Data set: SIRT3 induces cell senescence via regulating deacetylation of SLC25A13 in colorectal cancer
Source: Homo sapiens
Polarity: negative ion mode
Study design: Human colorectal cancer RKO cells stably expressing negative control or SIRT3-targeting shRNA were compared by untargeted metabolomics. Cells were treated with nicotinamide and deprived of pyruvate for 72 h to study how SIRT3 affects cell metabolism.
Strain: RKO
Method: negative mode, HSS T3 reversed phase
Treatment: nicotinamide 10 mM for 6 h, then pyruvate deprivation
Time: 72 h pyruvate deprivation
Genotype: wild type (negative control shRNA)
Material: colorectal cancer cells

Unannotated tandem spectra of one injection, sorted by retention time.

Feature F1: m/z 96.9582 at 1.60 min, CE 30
78.9572 999
96.9582 235

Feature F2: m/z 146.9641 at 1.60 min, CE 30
89.0225 999
61.9866 382

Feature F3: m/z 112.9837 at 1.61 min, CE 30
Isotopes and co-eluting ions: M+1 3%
68.9939 999
112.9837 54

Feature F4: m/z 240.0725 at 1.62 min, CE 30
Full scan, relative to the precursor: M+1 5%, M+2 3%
78.9572 999
89.0225 734
128.0334 531
195.9220 493
96.9678 329
150.0402 321
183.8853 234
61.9864 89
119.9447 85
122.8922 77

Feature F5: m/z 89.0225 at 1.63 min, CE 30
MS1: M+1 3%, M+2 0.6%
89.0225 999
71.0120 29
87.0068 23
60.9913 10

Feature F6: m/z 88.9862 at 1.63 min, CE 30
71.0120 999
87.0069 800
60.9913 702

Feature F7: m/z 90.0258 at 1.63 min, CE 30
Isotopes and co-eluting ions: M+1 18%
90.0259 999
72.0153 22
88.0103 21
69.9033 16

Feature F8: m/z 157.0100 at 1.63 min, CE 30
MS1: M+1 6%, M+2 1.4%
89.0225 999
96.9677 71
57.0329 63

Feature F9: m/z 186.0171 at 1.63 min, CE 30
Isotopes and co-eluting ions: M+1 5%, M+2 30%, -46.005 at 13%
150.0403 999
128.0334 479
115.0189 423
125.0953 374
96.9677 219
78.9572 184
114.0225 168
133.0137 118
145.0964 114
99.9242 82

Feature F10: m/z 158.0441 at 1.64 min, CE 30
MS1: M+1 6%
158.0440 999
57.0329 412
90.0259 195
97.0640 123
89.0225 86
125.8712 80
114.0541 64
115.0745 44
114.0907 40
91.0265 35

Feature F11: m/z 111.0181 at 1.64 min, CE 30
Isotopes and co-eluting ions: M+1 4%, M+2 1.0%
111.0181 999
69.1882 22

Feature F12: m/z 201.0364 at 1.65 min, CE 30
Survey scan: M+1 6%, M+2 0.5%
89.0225 999
201.0365 43

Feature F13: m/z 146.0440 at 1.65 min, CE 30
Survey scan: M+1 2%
89.0225 999
61.9866 488
74.0229 73
102.0542 56
146.0438 50

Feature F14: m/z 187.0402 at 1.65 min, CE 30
187.0402 999
125.0953 241
115.0189 238
150.0402 155
141.8663 102
128.0334 100
145.0964 97
96.9677 85
78.9571 72
159.8773 52

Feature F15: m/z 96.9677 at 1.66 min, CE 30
78.9572 999
96.9677 185

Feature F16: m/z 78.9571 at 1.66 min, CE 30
78.9572 999
63.9607 33

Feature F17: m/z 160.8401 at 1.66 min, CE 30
160.8403 999
85.0276 40
59.0121 38
73.0276 34
131.0331 30
71.0121 16
87.0069 11
83.0119 11
89.0224 10
118.0278 10

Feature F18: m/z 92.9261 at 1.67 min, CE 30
92.9262 999
67.9956 90
85.0887 8
90.0535 8

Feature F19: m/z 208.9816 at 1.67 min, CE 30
96.9677 999
89.0225 586
150.0402 377
96.9585 228
78.9571 196
151.0449 66
208.9822 53
133.0136 44

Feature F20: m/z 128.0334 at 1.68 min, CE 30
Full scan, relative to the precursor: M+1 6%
128.0334 999
85.0278 33
82.0280 31
69.0752 25
101.0226 16
84.0436 8

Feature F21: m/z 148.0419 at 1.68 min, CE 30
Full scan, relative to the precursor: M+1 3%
89.0225 999
106.0265 336
90.0257 83
148.0412 64
121.0275 54

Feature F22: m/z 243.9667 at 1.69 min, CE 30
99.9239 999
173.9609 538
154.0325 424
153.0287 231
155.9503 84
100.9241 83
184.0709 70
155.0448 69
115.9188 67
184.0436 62

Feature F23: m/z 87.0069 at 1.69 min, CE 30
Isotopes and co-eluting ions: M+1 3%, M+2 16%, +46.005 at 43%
87.0069 999
69.0904 78
59.0121 23
72.0343 16
76.8723 15

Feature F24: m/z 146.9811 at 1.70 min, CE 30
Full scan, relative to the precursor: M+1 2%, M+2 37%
89.0225 999
61.9866 558
129.0172 63
90.0256 41

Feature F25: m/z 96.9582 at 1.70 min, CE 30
78.9572 999
96.9582 340

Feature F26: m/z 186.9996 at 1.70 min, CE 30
115.0189 999
125.0953 851
150.0403 640
128.0334 539
145.0963 480
141.8662 316
96.9677 210
78.9571 208
145.0598 180
125.0700 150

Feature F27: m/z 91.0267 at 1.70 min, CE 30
91.0267 999
89.0108 21
65.0126 11
73.0161 10
62.9955 10

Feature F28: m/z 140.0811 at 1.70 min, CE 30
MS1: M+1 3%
140.0810 999
78.9572 457
125.0576 220
98.0227 61
82.9523 23
96.0071 19

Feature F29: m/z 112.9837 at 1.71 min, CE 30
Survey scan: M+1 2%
68.9939 999
112.9837 53

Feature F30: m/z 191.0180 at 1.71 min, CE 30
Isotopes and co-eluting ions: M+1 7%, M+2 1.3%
111.0068 999
87.0069 364
85.0276 234
191.0181 182
129.0174 73

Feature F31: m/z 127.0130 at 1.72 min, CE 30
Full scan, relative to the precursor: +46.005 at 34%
127.0129 999
82.0279 399
84.0434 86
71.0266 60
124.9780 50
123.1005 49

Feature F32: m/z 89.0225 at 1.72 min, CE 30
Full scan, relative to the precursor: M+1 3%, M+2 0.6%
89.0225 999
71.0118 31
87.0071 11
60.9912 9
56.9299 6

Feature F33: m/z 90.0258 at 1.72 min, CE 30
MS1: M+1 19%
90.0259 999
72.0155 36
88.0103 13
60.9913 6
50.0111 5

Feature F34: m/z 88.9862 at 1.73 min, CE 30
71.0120 999
87.0069 785
60.9913 582
88.9862 290

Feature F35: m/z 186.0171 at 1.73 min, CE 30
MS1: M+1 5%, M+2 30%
150.0403 999
128.0334 830
125.0952 231
115.0189 205
145.0964 120
133.0138 115
96.9677 86
78.9571 71
114.0225 57
125.0701 52

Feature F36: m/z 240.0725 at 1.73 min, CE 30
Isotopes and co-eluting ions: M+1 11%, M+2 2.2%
128.0334 999
89.0225 725
150.0405 324
78.9572 298
195.9221 138
183.8848 69
96.9676 69
172.0223 59
129.0370 50

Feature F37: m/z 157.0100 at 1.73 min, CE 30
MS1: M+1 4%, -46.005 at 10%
89.0225 999
96.9677 53

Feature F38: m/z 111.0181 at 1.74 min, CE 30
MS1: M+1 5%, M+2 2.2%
111.0181 999
69.1895 13

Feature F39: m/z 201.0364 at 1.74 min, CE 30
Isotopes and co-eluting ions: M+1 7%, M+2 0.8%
89.0225 999
201.0365 45
110.9680 43

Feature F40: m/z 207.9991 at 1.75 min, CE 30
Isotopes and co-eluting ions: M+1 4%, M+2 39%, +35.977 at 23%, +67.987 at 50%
150.0403 999
96.9677 298
89.0225 178
133.0137 106
96.9585 81
78.9572 65
151.0448 44

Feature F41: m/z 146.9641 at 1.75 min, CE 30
89.0225 999
61.9866 639
129.0175 89
100.0386 51
90.0258 42

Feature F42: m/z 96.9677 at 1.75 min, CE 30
78.9572 999
96.9678 187

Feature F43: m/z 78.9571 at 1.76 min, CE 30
78.9572 999
63.9607 27
67.5030 16

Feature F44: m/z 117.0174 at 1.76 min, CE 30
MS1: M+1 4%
73.0277 999
99.9238 290
117.0174 252
74.0229 226
72.0073 162
99.0070 84

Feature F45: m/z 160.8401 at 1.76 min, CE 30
160.8403 999
59.0121 66
85.0276 65
73.0277 61
131.0332 47
71.0120 27
87.0069 19
89.0225 17
143.8634 14
113.0225 14

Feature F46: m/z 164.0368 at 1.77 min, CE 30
96.9677 999
100.0385 408
164.0365 351
79.9555 309
63.9607 288
76.9684 283
122.0216 193
121.0137 189
78.9572 174
136.0384 86

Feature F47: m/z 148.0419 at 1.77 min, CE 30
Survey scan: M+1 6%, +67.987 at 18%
89.0225 999
106.0266 675
67.9976 513
67.9937 157
148.0415 128
100.0386 66
90.0256 63
121.0272 63
63.9509 59

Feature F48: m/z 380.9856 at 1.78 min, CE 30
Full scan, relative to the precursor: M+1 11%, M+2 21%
323.0271 999
78.9572 546
96.9677 479
345.0090 371
302.0032 314
210.9998 141
324.0299 88
138.9783 69
111.0182 67
280.0213 66

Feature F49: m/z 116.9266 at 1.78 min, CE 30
116.9267 999
73.0277 439
99.9239 127
74.0229 93
72.0073 57
99.0069 41
59.0121 28

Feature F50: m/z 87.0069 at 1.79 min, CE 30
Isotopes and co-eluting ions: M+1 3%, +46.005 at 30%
87.0069 999
70.1366 76
59.0120 33
61.8540 19

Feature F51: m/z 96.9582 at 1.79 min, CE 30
78.9572 999
96.9582 417

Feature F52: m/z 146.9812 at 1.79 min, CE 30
61.9866 999
89.0226 526
129.0173 106
100.0384 77

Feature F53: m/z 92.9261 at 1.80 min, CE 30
92.9262 999
70.0117 26
66.0335 14
74.8761 12

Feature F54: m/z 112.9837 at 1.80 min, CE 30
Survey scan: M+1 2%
68.9940 999
112.9838 46

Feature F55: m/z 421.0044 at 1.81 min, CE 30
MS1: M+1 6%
323.0271 999
96.9581 442
78.9572 407
96.9677 286
210.9992 94
377.9536 88
324.0314 71
280.0212 61
111.0182 54
150.9784 50

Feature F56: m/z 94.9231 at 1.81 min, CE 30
94.9232 999
79.9555 523
67.0284 373
68.0124 37
69.9561 30
69.9593 26

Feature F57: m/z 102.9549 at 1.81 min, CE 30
57.0329 999
59.0121 668
74.0229 445
72.0071 147
74.9598 133
102.9552 106

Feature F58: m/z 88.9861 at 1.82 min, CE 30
60.9914 999
87.0068 473
88.9860 440
71.0120 395

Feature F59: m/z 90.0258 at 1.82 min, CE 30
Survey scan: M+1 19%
90.0259 999
60.9912 27
72.0152 26
88.0102 13
61.9948 11
50.0260 6

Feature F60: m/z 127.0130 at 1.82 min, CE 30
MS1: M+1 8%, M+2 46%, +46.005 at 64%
127.0130 999
82.0279 638
84.0436 356
93.8588 91
78.9335 88

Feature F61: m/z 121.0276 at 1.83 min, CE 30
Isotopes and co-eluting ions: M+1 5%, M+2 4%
121.0276 999
94.0279 198
61.9866 92
66.0330 12
93.0325 10

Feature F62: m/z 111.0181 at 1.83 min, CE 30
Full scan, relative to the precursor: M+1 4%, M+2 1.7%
111.0181 999
68.1340 50
96.8351 22
70.9181 5

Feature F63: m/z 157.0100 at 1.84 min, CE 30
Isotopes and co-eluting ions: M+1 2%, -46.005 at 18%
89.0225 999
96.9677 101

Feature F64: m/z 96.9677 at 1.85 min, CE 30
78.9572 999
96.9678 193

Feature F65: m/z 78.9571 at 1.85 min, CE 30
78.9572 999
63.9607 27
67.5034 13
67.4993 11

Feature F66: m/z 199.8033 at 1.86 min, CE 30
199.8033 999
162.8373 626
164.8343 567
89.0225 109
110.9681 101
88.9862 56

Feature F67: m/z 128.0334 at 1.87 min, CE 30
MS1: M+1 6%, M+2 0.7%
128.0334 999
69.0768 21
85.0275 20
82.0281 18
84.0436 8

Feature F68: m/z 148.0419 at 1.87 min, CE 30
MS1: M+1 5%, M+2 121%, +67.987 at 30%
89.0225 999
106.0265 493
148.0413 216
121.0275 196
100.0378 104

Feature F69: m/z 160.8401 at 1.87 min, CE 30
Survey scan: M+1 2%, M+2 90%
160.8403 999
85.0276 62
59.0121 59
73.0277 53
131.0331 40
71.0121 25
67.9960 22
87.0068 13
83.0119 13
143.8632 12

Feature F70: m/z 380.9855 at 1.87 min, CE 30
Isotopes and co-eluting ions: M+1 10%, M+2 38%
323.0269 999
78.9571 538
96.9677 458
345.0089 402
302.0033 314
210.9997 156
138.9784 75
324.0303 75
280.0218 63
111.0180 51

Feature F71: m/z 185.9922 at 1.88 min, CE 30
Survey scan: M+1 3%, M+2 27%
128.0334 999
125.0953 174
185.9923 72
78.9572 52
125.0703 48
129.0368 44
127.0494 40

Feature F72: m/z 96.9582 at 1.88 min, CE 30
78.9572 999
96.9582 441

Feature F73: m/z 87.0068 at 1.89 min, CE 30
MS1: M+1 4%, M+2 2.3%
87.0069 999
68.8210 88
59.0120 21
74.9518 12

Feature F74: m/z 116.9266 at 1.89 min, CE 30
116.9266 999
73.0277 576
99.9239 127
74.0229 111
72.0073 66
99.0068 60

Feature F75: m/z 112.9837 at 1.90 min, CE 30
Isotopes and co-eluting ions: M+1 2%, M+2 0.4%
68.9939 999
112.9836 49

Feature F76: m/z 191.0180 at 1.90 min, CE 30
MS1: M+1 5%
111.0069 999
87.0069 374
85.0276 242
191.0181 195
102.9469 186
129.0173 74
146.9367 65
112.0101 45
57.0328 41

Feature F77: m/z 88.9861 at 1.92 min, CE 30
60.9913 999
88.9863 521
71.0119 343
87.0069 292
59.0121 62

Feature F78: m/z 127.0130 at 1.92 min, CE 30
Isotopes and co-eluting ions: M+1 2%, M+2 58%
82.0279 999
127.0127 510
69.2546 262
96.8381 182
84.0434 170
96.8328 123
60.4885 115
89.3711 111
52.8260 105
105.4882 103

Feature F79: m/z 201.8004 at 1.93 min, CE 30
201.8004 999
164.8344 850
166.8315 258
128.0336 71

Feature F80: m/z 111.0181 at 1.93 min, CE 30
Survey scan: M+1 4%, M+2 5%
111.0181 999
69.2294 41
96.8354 13

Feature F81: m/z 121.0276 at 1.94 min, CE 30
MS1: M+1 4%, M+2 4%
121.0276 999
94.0279 215
61.9866 66
93.0328 10

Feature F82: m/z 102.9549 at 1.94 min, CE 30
57.0329 999
59.0121 572
74.0227 417
72.0072 281
73.0275 130
74.9601 109
75.0992 94
95.9434 90

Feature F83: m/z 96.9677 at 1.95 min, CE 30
78.9572 999
96.9678 180

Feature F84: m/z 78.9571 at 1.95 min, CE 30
78.9572 999
63.9607 15

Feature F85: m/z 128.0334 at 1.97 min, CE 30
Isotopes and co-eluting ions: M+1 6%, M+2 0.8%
128.0334 999
82.0279 30
85.0277 12
84.0435 5

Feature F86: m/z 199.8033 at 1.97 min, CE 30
199.8034 999
162.8373 579
164.8344 517
110.9680 45
88.9863 23

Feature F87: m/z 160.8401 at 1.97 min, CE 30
160.8403 999
85.0276 83
73.0277 73
59.0121 70
131.0331 67
71.0121 40
68.0686 32
89.0223 22
125.8713 21
83.0118 19

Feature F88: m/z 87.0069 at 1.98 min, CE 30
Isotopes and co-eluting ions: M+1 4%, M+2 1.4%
87.0069 999
59.0120 47
70.1358 32
70.1390 23
54.7084 20
80.7954 18

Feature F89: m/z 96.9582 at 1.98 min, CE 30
78.9572 999
96.9582 488

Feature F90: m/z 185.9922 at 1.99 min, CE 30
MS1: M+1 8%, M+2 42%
128.0334 999
125.0953 169
185.9923 73
129.0369 45

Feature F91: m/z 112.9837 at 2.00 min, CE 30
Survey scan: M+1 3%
68.9939 999
112.9837 47

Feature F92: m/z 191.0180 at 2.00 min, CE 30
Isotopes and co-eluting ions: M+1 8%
111.0068 999
87.0069 356
102.9469 350
85.0276 225
191.0182 187
146.9367 127
129.0174 71

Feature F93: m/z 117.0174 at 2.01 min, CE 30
73.0277 999
99.9239 252
74.0229 243
117.0174 220
72.0073 133
99.0069 95

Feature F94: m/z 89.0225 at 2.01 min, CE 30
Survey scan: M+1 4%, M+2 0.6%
89.0225 999
60.9913 90
87.0066 23
71.0121 21
70.0205 5

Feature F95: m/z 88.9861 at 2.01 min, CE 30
60.9913 999
88.9862 517
87.0068 179
71.0119 169
59.0121 63

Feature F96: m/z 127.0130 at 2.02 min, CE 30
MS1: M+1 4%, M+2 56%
82.0280 999
127.0128 650
84.0435 271
71.0253 137

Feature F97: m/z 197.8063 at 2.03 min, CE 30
197.8063 999
162.8373 899
160.8403 344

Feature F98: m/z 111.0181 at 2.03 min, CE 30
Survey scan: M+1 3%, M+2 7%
111.0181 999
69.5279 18
77.8724 6

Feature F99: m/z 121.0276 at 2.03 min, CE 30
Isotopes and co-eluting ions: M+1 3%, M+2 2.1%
121.0276 999
94.0279 211
61.9866 68
66.0332 15
108.0196 12

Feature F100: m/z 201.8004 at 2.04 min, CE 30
201.8004 999
164.8344 918
166.8314 262
128.0334 73
87.0546 40

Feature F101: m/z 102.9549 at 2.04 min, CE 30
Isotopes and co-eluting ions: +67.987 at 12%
57.0328 999
59.0119 439
74.0227 375
72.0073 105
74.9599 93
101.0225 69
73.0275 61

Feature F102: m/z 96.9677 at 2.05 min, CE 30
78.9571 999
96.9678 193

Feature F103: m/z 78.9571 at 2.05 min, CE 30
78.9572 999
63.9606 16

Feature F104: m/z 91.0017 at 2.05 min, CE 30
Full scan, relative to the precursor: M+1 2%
62.9953 999
65.0128 792
60.9912 537

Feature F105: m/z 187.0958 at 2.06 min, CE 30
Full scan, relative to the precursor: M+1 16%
128.0334 999
125.0953 697
187.0948 529
141.8663 348
159.8772 228
129.0371 200
125.8713 176
157.8611 137
88.0385 120
78.9571 117

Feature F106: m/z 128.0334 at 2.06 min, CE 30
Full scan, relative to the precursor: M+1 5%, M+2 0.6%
128.0334 999
82.0277 18
85.0278 10
84.0434 7
101.0225 6

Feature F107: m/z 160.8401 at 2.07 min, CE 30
160.8403 999
73.0277 93
85.0276 86
59.0121 80
131.0331 60
71.0120 39
125.8712 33
89.0228 31
83.0118 25
157.8608 25

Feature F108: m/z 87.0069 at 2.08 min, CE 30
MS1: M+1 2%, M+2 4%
87.0069 999
59.0120 81
59.9835 20

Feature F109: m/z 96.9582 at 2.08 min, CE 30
78.9572 999
96.9582 507

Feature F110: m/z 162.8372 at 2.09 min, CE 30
162.8373 999
100.0386 52
79.9555 42
63.9607 38
68.0681 34
76.9684 32
119.0485 27
127.8686 24
136.0384 24
120.0437 23

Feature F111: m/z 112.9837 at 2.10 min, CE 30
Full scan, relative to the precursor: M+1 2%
68.9939 999
112.9836 66
69.0327 41

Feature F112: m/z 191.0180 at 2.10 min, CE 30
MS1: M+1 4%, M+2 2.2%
111.0069 999
102.9469 355
87.0069 351
85.0277 233
191.0182 190
146.9368 119
129.0174 71
112.0103 48
61.9865 43

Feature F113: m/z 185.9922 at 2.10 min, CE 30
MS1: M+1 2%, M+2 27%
128.0334 999
125.0953 199
185.9923 69
129.0368 41

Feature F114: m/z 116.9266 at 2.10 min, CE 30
116.9266 999
73.0277 657
99.9239 130
74.0229 96
72.0073 63
99.0068 55
59.0121 27

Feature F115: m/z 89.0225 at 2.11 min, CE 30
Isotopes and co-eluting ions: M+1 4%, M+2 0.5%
89.0225 999
60.9913 114
71.0119 24
87.0069 12
59.0121 7

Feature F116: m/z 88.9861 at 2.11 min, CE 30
60.9913 999
88.9862 580
71.0119 184
87.0070 64

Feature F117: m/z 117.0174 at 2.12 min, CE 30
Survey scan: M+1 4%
73.0277 999
117.0174 245
99.9240 202
74.0229 195
72.0073 140
99.0069 83
59.0121 44

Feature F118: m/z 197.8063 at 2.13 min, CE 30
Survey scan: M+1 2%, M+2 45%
197.8063 999
162.8373 901
160.8403 332
